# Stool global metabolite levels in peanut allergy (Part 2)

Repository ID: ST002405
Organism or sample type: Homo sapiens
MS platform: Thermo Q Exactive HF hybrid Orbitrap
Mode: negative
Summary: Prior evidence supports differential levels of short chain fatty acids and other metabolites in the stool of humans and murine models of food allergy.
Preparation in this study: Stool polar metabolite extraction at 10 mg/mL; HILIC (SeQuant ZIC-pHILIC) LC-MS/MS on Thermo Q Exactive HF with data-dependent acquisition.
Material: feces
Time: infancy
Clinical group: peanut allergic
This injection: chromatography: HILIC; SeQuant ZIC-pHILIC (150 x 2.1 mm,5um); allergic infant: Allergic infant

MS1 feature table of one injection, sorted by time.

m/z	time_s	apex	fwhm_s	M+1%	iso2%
455.1169	701	8.0e4	11	-	-
227.0559	701	6.8e4	14	-	-
94.9630	701	6.8e4	23	-	-
246.0435	701	5.8e4	16	-	-
486.1459	701	4.5e4	13	-	-
533.2096	701	4.4e4	11	-	-
172.0723	702	1.9e5	18	-	-
196.0611	702	1.6e5	17	-	-
143.1070	702	1.6e5	22	-	-
119.5213	702	1.2e5	10	-	-
487.1780	702	1.2e5	11	-	-
234.0616	702	9.6e4	22	-	-
164.0711	702	8.3e4	25	-	-
280.0202	702	8.1e4	14	-	-
91.0389	702	7.1e4	25	-	-
94.9963	702	7.0e4	28	-	-
382.1005	702	6.0e4	8	-	-
147.0805	702	6.0e4	14	-	-
403.1831	702	5.3e4	10	-	-
241.0351	702	5.1e4	16	-	-
501.1460	702	5.1e4	23	-	-
321.0937	702	4.8e4	10	-	-
188.9622	702	4.7e4	10	-	-
271.0574	702	4.7e4	10	-	-
124.0395	704	3.8e5	11	5	-
293.0988	704	2.1e5	14	-	-
239.9851	704	2.0e5	14	-	-
111.0077	704	1.4e5	13	-	-
115.0755	704	9.9e4	30	-	-
96.9764	704	9.0e4	10	-	-
119.5209	704	8.7e4	13	-	-
256.0573	704	7.9e4	10	-	-
111.0053	704	7.5e4	14	-	-
374.0966	704	7.1e4	10	-	-
145.6599	704	5.2e4	11	-	-
89.0387	704	4.9e4	28	-	-
146.4317	704	4.4e4	13	-	-
217.0348	706	2.2e5	13	-	-
94.0286	706	9.2e4	17	-	-
327.0831	706	7.1e4	11	-	-
